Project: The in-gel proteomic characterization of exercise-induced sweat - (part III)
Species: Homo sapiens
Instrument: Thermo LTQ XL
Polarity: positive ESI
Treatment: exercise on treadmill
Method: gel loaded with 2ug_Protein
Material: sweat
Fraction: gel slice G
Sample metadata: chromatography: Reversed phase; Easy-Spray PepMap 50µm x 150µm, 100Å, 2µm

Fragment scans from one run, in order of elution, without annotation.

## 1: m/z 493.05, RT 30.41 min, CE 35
mz,intensity
484.70,11
483.74,25
476.19,19
475.14,100
474.17,98
473.10,10
457.03,22
446.48,26
444.42,24
434.08,11
433.13,15
432.17,34
405.12,17
404.12,25
403.16,10
402.10,17
399.01,19
392.92,13
361.34,15
332.16,16
327.29,12
258.09,33

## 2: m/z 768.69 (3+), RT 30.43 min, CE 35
mz,intensity
998.20,34
997.58,83
989.26,39
988.63,33
980.12,26
933.68,100
883.32,45
839.76,47
790.08,39
781.02,14
757.02,29
752.23,10
751.27,32
750.25,48
725.40,17
707.65,9
682.11,10
659.58,25
653.81,19
632.24,11
533.01,11
283.12,11

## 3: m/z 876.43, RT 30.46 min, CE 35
mz,intensity
859.41,3
858.46,100
849.76,2
840.25,7
831.39,5
829.55,3
822.22,3
812.05,3
747.34,4
730.53,2
673.49,3
658.38,4
655.47,5
641.03,5
637.03,4
632.45,30
541.48,3
526.33,5
524.08,3
469.13,5
413.20,6
390.32,7

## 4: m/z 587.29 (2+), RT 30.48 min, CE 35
mz,intensity
1019.68,6
857.56,19
856.53,76
814.56,7
813.43,39
760.55,5
759.52,26
578.70,5
577.68,13
571.87,4
570.32,7
569.09,26
568.20,7
567.08,5
540.87,9
510.42,22
496.27,20
428.89,100
362.36,6
361.26,59
352.23,4
318.17,12

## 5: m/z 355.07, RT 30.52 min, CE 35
mz,intensity
339.14,4
337.15,5
336.43,2
284.89,17
269.01,2
267.01,100

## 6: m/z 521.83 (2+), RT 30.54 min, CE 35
mz,intensity
943.71,4
856.74,12
755.53,4
642.55,36
512.75,16
511.59,5
505.18,3
503.96,100
503.25,36
502.16,3
486.10,7
485.13,6
476.17,3
475.21,4
462.08,5
461.08,3
419.82,47
408.04,3
401.19,5
383.10,4
373.20,3
321.83,6

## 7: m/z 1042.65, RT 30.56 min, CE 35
mz,intensity
1024.66,58
878.49,13
860.55,25
856.69,8
765.47,11
755.66,10
747.43,16
674.08,10
664.43,16
648.42,11
646.41,10
642.42,100
624.41,12
597.53,8
579.29,12
551.32,17
496.18,12
478.17,20
474.38,11
434.78,9
365.19,13
361.35,9

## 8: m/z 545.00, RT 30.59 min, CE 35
mz,intensity
535.32,5
534.33,3
528.15,3
527.09,11
526.15,9
525.22,3
523.01,2
509.00,100
498.95,2
497.98,2
484.99,2
484.29,2
467.07,5
466.00,9
464.92,2
450.06,9
424.25,2
334.06,23
333.21,4
309.91,16
292.06,1
273.99,2

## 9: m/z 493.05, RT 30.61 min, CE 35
mz,intensity
483.67,24
476.22,16
475.14,100
474.12,47
473.14,13
472.19,13
470.06,11
448.14,11
447.18,15
446.21,12
433.26,17
432.14,17
405.01,12
404.15,32
401.94,11
399.09,12
379.12,12
328.34,14
327.26,100
317.09,12
301.28,19
258.06,38

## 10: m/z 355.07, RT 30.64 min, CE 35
mz,intensity
339.14,4
338.29,1
337.09,6
336.08,2
284.93,16
269.00,2
267.02,100

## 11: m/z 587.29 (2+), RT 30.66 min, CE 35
mz,intensity
1019.71,7
857.62,17
856.58,80
814.56,7
813.40,30
760.55,6
759.54,18
577.97,6
570.22,9
569.20,29
568.45,11
566.92,6
541.06,8
527.10,6
511.02,7
510.33,19
496.24,22
473.21,6
428.88,100
362.17,6
361.22,63
318.19,12

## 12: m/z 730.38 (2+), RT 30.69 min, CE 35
mz,intensity
1256.86,16
1161.67,30
1070.67,15
1046.68,20
975.62,16
876.54,45
867.32,17
747.44,12
720.50,13
713.42,29
712.40,50
711.60,26
673.86,13
645.64,43
592.35,27
584.44,25
558.45,20
557.41,100
556.73,30
414.13,13
390.34,13
347.18,25

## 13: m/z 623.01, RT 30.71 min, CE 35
mz,intensity
613.60,5
612.56,3
605.89,4
605.09,11
604.15,15
592.73,3
586.12,5
585.27,3
576.12,4
563.12,3
562.13,2
509.01,42
507.90,4
467.15,2
466.01,2
450.02,3
404.19,2
387.96,100
386.69,6
334.12,3
293.99,5
273.96,3

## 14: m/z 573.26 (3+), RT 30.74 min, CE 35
mz,intensity
778.13,9
696.62,100
615.11,7
564.14,3
563.16,5
558.02,6
557.30,7
556.26,5
555.24,20
554.48,9
552.98,4
537.26,7
528.53,3
527.13,5
520.77,2
513.07,3
510.04,5
408.40,2
337.98,7
336.97,7
326.93,6
299.17,15

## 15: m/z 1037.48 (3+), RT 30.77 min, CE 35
mz,intensity
1601.85,34
1450.43,23
1449.83,45
1350.03,85
1306.46,44
1241.79,34
1233.00,19
1178.33,18
1177.65,41
1064.64,18
1064.01,34
1020.00,28
1019.08,17
1015.20,49
1014.56,92
985.52,18
967.18,50
961.15,25
957.18,80
876.92,16
833.66,52
755.65,100

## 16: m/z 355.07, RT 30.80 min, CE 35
mz,intensity
339.07,4
337.07,5
336.13,2
284.91,16
269.00,2
267.00,100

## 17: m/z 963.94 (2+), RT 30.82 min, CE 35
mz,intensity
1537.74,18
1485.57,17
1466.91,35
1308.67,19
1221.73,23
1179.76,31
1134.44,35
1117.43,19
1116.48,35
1019.70,28
1003.45,30
946.11,71
945.50,65
944.80,16
937.05,28
932.52,25
906.61,33
905.81,16
872.33,19
793.50,100
706.57,46
649.28,15

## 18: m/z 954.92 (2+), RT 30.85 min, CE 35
mz,intensity
1468.70,100
1258.43,16
1095.62,22
1095.01,7
1024.48,21
937.54,9
936.84,7
936.19,13
933.23,5
928.89,6
927.65,7
924.11,7
919.23,6
914.22,7
906.41,6
885.52,12
880.36,9
869.80,7
861.71,5
814.68,11
790.10,6
735.10,5

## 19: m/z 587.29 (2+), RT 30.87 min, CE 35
mz,intensity
857.62,17
856.53,74
814.58,8
813.44,33
760.58,5
759.56,21
578.09,6
571.28,6
570.13,12
569.09,36
568.31,8
566.83,6
540.85,7
527.15,7
510.40,22
496.24,17
473.13,6
428.93,100
415.12,6
361.23,49
352.12,5
318.19,11

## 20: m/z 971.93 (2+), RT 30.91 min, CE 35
mz,intensity
1553.91,15
1482.77,35
1464.81,11
1425.72,9
1324.81,15
1221.56,14
1203.63,15
1195.78,24
1134.52,28
1116.57,32
1035.58,11
1021.42,6
1003.43,12
954.18,41
922.66,27
848.67,6
809.46,100
791.53,9
730.38,8
722.49,40
665.42,7
447.31,8

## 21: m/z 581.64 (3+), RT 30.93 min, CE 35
mz,intensity
998.56,10
975.54,17
940.40,9
877.62,20
876.53,54
772.36,11
748.60,9
747.41,21
734.73,100
685.12,18
676.09,13
632.38,10
564.09,13
563.14,26
560.98,10
519.39,12
504.44,12
488.90,8
488.26,17
390.33,14
373.28,17
204.15,8

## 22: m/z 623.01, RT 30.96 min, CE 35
mz,intensity
613.44,3
605.04,13
604.11,16
602.24,2
587.35,2
585.71,2
583.74,2
577.18,2
576.01,5
563.05,3
561.95,2
528.55,2
525.97,2
509.00,35
508.24,6
466.05,4
450.11,3
405.04,3
387.93,100
334.13,4
294.00,5
274.13,2

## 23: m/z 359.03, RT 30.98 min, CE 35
mz,intensity
358.84,6
349.66,5
343.13,7
342.17,13
341.24,100
340.63,74
331.24,8
330.27,6
327.10,9
323.09,8
316.09,6
311.22,13
299.02,7
297.90,5
288.02,8
270.96,8
270.03,26
269.06,12
268.24,7
229.16,16
201.09,8
175.12,12

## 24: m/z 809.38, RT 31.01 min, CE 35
mz,intensity
792.46,39
791.48,100
790.71,20
781.53,7
779.23,7
774.49,14
773.43,27
765.57,7
762.79,4
748.54,7
747.46,11
746.64,4
745.38,4
694.94,7
665.47,5
648.46,50
647.83,7
630.34,10
582.22,6
574.00,4
447.46,10
276.32,6

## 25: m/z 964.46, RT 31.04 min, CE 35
mz,intensity
946.38,31
900.39,12
817.40,87
799.28,80
771.29,9
753.50,17
746.38,83
728.32,100
718.43,16
710.30,8
700.37,21
686.34,56
682.42,22
647.38,16
633.35,12
629.34,12
615.25,81
611.29,7
539.17,10
532.36,7
514.30,8
468.16,23

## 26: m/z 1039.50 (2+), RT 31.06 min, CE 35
mz,intensity
1875.88,40
1874.82,100
1856.81,20
1762.88,28
1761.80,50
1530.92,15
1529.92,38
1465.67,29
1464.67,92
1446.65,38
1360.81,16
1359.78,45
1341.63,15
1335.76,38
1231.82,15
1230.67,53
1129.59,25
1021.76,46
1000.60,35
871.65,17
743.45,32
614.46,86

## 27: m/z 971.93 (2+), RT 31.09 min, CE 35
mz,intensity
1553.87,10
1483.77,13
1482.79,24
1324.80,16
1221.50,10
1203.54,13
1196.81,8
1195.76,21
1135.65,10
1134.50,30
1117.49,11
1116.52,34
1003.44,9
954.75,21
954.10,34
922.58,28
810.45,27
809.42,100
791.56,10
730.30,9
723.44,9
722.47,30

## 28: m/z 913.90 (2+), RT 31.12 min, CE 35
mz,intensity
1162.41,11
1105.52,11
1087.46,11
1018.28,28
1000.49,40
999.86,8
904.43,7
897.09,13
896.11,100
895.32,45
891.90,9
890.97,14
887.83,11
887.14,31
878.52,9
809.48,54
807.29,15
791.48,59
774.05,9
722.56,15
704.46,13
702.09,10

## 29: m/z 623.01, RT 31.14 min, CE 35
mz,intensity
614.50,3
613.06,3
607.60,2
606.29,3
605.13,15
604.09,22
602.12,3
585.63,3
576.90,3
575.98,5
563.20,4
558.11,3
509.05,37
508.31,10
466.27,3
465.56,2
450.00,4
388.05,100
387.38,11
334.11,4
294.13,3
274.09,3

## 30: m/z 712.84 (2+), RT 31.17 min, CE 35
mz,intensity
1180.67,29
1051.66,52
989.46,18
971.44,12
865.49,95
861.53,13
843.32,17
764.49,100
695.18,41
694.26,14
680.90,19
677.40,43
661.31,23
643.50,13
590.94,13
581.74,31
572.86,13
564.38,74
560.32,15
436.21,52
374.16,12
372.24,13

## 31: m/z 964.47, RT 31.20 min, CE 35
mz,intensity
947.27,13
946.40,37
945.67,10
900.44,15
817.42,78
799.52,58
798.90,13
793.52,10
781.40,11
753.50,22
746.50,69
728.38,100
718.27,14
700.26,24
686.15,56
682.53,26
647.42,13
633.47,16
629.25,11
615.37,80
597.25,10
468.22,18

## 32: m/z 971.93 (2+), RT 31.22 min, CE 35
mz,intensity
1483.82,16
1482.74,27
1324.73,12
1203.59,14
1195.73,24
1134.49,23
1117.57,12
1116.56,31
1035.53,11
1003.45,10
954.80,47
953.94,40
950.58,9
941.87,11
922.64,25
810.56,20
809.48,100
791.55,14
730.35,10
723.51,9
722.46,34
447.32,10

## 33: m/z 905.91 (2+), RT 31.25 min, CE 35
mz,intensity
1163.63,6
1162.58,16
1145.65,7
1144.59,17
1019.53,5
1018.44,5
1001.51,5
1000.40,14
896.93,5
889.48,5
888.31,100
887.53,32
878.96,6
874.20,5
794.56,4
793.47,22
792.48,6
775.58,7
706.49,8
632.58,7
631.47,41
447.33,6

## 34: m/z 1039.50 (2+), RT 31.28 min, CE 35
mz,intensity
1875.76,51
1874.78,88
1856.82,26
1761.97,41
1531.01,21
1529.99,34
1465.80,28
1464.63,83
1447.07,27
1360.77,28
1359.75,42
1335.50,28
1231.85,25
1230.78,54
1179.56,24
1129.54,28
1022.18,32
1021.35,39
1000.62,33
968.35,21
743.47,32
614.42,100

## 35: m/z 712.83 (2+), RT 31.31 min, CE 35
mz,intensity
1180.65,38
1051.60,52
989.41,25
865.54,94
861.36,15
843.42,21
764.44,100
704.04,18
695.66,28
695.00,44
694.19,30
681.01,23
677.37,42
661.41,24
598.09,16
590.81,14
581.68,36
572.67,15
564.29,78
560.40,15
436.25,45
372.31,16

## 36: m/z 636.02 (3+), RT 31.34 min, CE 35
mz,intensity
972.79,16
918.70,21
917.62,89
843.52,42
840.73,49
840.11,86
766.63,15
673.61,35
650.59,25
626.61,22
624.70,51
619.27,24
618.25,60
617.48,58
599.88,22
590.09,16
576.88,15
549.36,19
514.32,29
486.88,16
477.52,26
459.55,100

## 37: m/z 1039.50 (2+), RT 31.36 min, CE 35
mz,intensity
1874.76,37
1451.42,91
1359.71,39
1352.00,63
1351.06,76
1307.66,40
1242.83,47
1179.34,61
1178.61,46
1065.42,63
1021.66,78
1020.69,95
1016.25,100
1015.40,84
1007.29,37
968.44,46
967.70,50
958.11,99
756.08,94
654.37,37
610.25,54
429.36,39

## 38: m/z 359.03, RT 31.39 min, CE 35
mz,intensity
358.94,7
349.58,6
343.09,3
342.14,9
341.09,100
340.35,35
331.08,6
326.99,9
323.31,6
315.12,4
311.23,9
299.12,4
298.05,5
287.00,3
273.70,4
271.12,8
270.05,23
269.12,14
268.08,8
230.08,4
229.19,9
175.19,8

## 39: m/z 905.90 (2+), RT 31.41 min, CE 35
mz,intensity
1284.83,16
1163.48,8
1162.49,18
1145.59,6
1144.53,16
1018.42,8
1001.50,7
1000.56,11
888.34,100
887.54,32
886.91,10
879.39,8
874.25,6
794.41,6
793.43,19
792.48,6
791.61,10
775.47,9
706.54,8
632.47,7
631.34,42
447.34,13

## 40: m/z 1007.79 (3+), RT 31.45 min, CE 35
mz,intensity
1328.91,4
1247.86,100
1238.95,4
1229.84,2
1187.89,1
1146.28,4
1137.66,2
990.36,2
989.39,1
953.97,6
948.02,1
899.90,2
832.46,1
826.66,1
528.31,1
366.15,2

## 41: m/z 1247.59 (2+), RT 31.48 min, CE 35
mz,intensity
1859.02,15
1746.76,14
1647.83,12
1646.92,33
1548.91,19
1547.78,53
1500.96,13
1344.48,11
1327.66,25
1230.45,34
1188.08,13
1167.64,16
1146.40,100
1138.21,24
1137.58,34
1076.89,31
994.52,16
975.23,11
948.60,12
947.56,40
848.52,24
749.54,11

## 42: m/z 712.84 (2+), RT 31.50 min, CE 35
mz,intensity
1164.65,100
1051.62,21
1035.53,50
989.48,15
865.48,45
849.54,92
764.44,47
748.47,82
704.09,20
695.20,85
694.16,28
681.03,51
677.44,46
672.08,18
661.44,39
659.22,15
581.96,16
576.35,21
564.29,45
548.35,74
436.28,31
420.31,31

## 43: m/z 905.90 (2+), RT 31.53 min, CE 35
mz,intensity
1284.86,26
1162.52,11
1144.53,9
1087.41,12
1019.60,18
1018.42,18
1001.52,15
1000.47,43
888.71,67
888.02,40
887.35,36
879.55,9
825.33,8
794.46,26
793.46,100
792.45,10
775.51,14
774.23,11
707.45,8
706.44,39
631.52,15
447.38,13

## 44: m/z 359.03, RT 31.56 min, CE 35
mz,intensity
343.11,5
342.13,7
341.13,100
340.32,27
339.05,4
331.20,6
327.04,8
323.05,7
316.96,3
315.06,4
313.04,5
311.04,6
299.12,4
298.19,4
288.03,4
287.16,4
271.07,8
270.05,15
268.97,19
267.91,6
229.13,6
175.07,12

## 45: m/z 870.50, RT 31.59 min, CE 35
mz,intensity
852.69,100
851.67,21
848.00,17
840.66,14
839.00,7
834.48,7
826.57,55
824.30,10
791.48,9
755.90,8
581.17,8
571.52,7
468.19,38
450.25,39
399.17,9
385.45,7
381.06,24
300.09,11
282.12,18
272.22,9
264.25,9
255.12,9

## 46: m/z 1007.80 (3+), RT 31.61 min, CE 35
mz,intensity
1328.93,5
1247.89,100
1238.67,3
1229.56,2
1146.23,3
990.67,6
989.63,9
985.60,2
984.26,2
976.77,2
970.21,3
964.63,1
954.03,5
953.03,1
900.11,2
884.80,1
872.22,2
839.50,2
821.50,2
710.77,1
657.36,2
528.21,1

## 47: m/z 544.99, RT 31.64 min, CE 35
mz,intensity
535.48,3
528.21,3
527.14,12
526.27,9
525.48,3
524.25,2
509.02,100
499.00,2
485.08,4
467.10,5
466.07,8
450.12,5
449.45,2
431.18,2
424.01,3
386.21,2
384.02,4
356.06,14
334.01,24
332.97,3
310.06,12
274.02,2

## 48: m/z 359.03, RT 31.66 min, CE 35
mz,intensity
342.58,13
341.96,3
341.13,100
340.35,24
339.12,6
327.04,9
324.21,5
323.16,6
315.15,3
313.31,3
311.14,9
299.00,5
298.00,6
288.10,12
286.95,3
285.97,3
271.02,8
270.03,20
269.09,14
268.08,5
229.05,3
175.13,8

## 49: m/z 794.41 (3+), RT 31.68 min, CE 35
mz,intensity
993.10,19
984.15,11
978.71,10
957.66,18
948.63,10
922.00,20
871.55,39
836.04,100
777.52,17
776.58,53
775.65,65
763.79,8
758.19,13
757.54,9
754.36,8
748.11,9
736.26,24
711.45,14
693.49,12
681.35,12
680.15,8
447.45,11

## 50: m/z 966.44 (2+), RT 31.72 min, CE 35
mz,intensity
1404.81,10
1330.67,27
1329.60,55
1276.69,17
1275.73,26
1214.69,10
1161.76,35
1160.75,100
949.31,19
846.51,32
829.49,37
828.44,14
797.16,62
772.30,12
718.52,20
700.41,11
604.44,11
603.43,51
581.11,26
562.16,12
528.20,16
397.13,25

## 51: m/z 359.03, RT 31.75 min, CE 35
mz,intensity
358.75,6
343.07,6
342.23,15
341.18,100
340.57,56
330.19,4
327.00,9
323.08,7
317.00,6
314.37,4
313.24,6
311.22,8
298.96,5
297.96,6
288.11,8
286.84,7
271.10,10
270.04,26
269.08,17
268.18,7
229.14,6
175.03,11

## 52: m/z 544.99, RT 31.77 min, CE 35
mz,intensity
536.10,3
528.13,3
527.17,12
526.34,11
525.43,4
509.03,100
500.34,2
499.15,3
485.18,3
484.03,3
466.95,5
466.02,8
450.14,7
449.39,3
431.22,2
424.22,2
384.07,4
356.06,12
333.93,30
310.02,12
274.15,2
223.99,2

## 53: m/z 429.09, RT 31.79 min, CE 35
mz,intensity
419.63,2
412.14,2
411.17,9
410.30,9
400.47,1
399.47,1
392.98,1
386.11,3
382.99,2
381.97,2
380.52,2
369.03,2
368.02,2
362.34,1
361.26,5
358.76,8
358.05,5
356.97,2
341.05,100
325.04,1
318.95,6
178.07,2

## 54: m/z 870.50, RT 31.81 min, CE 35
mz,intensity
856.57,11
854.87,10
853.47,14
852.56,100
851.68,43
849.92,9
848.07,26
846.42,8
843.18,14
840.63,8
833.92,10
826.63,29
822.09,10
807.88,8
635.00,14
486.27,9
472.38,8
468.24,34
450.28,17
399.11,9
381.10,13
282.25,9

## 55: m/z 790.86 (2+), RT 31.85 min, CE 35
mz,intensity
1434.67,8
1417.63,5
1379.71,5
1193.60,91
1136.60,56
910.50,24
857.55,6
840.39,13
839.42,5
773.55,11
772.89,11
733.94,10
724.49,49
690.46,100
667.45,7
654.47,5
597.40,6
580.44,4
568.80,7
427.27,11
388.28,16
370.12,5

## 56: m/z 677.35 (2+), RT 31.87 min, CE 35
mz,intensity
1149.75,14
1034.54,45
989.54,28
921.60,43
874.62,24
822.53,13
775.43,13
668.41,30
659.71,24
627.90,13
619.06,57
613.53,14
610.03,40
604.75,13
579.38,34
575.52,100
563.99,67
561.39,13
554.75,13
517.93,19
503.76,12
480.32,19

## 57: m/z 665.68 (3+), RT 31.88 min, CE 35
mz,intensity
877.06,15
848.57,3
791.98,100
712.01,55
656.02,3
653.85,2
648.37,6
647.56,8
646.79,4
643.86,3
631.20,3
629.00,3
622.99,3
619.02,3
615.60,2
585.05,3
555.36,3
528.34,8
464.13,3
412.24,2
394.99,6
367.26,7

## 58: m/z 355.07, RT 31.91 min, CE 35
mz,intensity
339.09,5
338.01,1
337.12,5
336.36,2
284.94,15
284.32,2
268.92,2
267.06,100

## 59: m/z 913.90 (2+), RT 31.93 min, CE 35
mz,intensity
1105.61,8
1087.46,20
1018.53,21
1017.92,9
1001.30,11
1000.39,54
904.56,8
897.38,8
896.17,100
895.40,38
890.87,14
887.30,36
886.60,11
878.31,8
809.46,81
807.53,9
806.76,9
791.48,45
774.53,9
722.40,27
704.41,14
703.46,13

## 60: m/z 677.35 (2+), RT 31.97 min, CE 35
mz,intensity
1149.67,14
1126.67,12
1034.70,41
989.60,26
921.59,37
874.54,23
822.54,13
775.52,11
668.58,32
659.60,24
628.07,13
618.99,58
613.42,12
609.84,27
579.33,28
575.54,100
566.37,12
563.84,58
555.17,14
517.92,23
503.98,11
480.25,18

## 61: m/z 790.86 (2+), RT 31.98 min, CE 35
mz,intensity
1434.61,7
1194.74,13
1193.69,96
1136.65,66
910.56,26
857.35,7
840.49,14
839.38,8
773.43,48
772.32,12
733.96,14
729.93,7
724.40,50
691.10,9
690.40,100
681.71,8
667.48,9
653.33,7
568.79,11
427.25,14
388.35,19
370.20,6

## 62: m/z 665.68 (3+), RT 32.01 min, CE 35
mz,intensity
877.28,19
848.50,2
793.21,2
792.15,100
783.69,5
712.19,52
656.74,4
653.93,3
649.42,3
648.33,12
647.21,7
631.31,3
630.43,3
629.08,2
585.13,4
555.12,3
551.10,2
543.15,2
528.50,13
412.31,2
395.10,6
367.21,6

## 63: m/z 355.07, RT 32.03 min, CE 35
mz,intensity
339.16,4
337.18,6
336.38,2
309.04,1
285.05,14
284.33,2
268.92,1
267.05,100
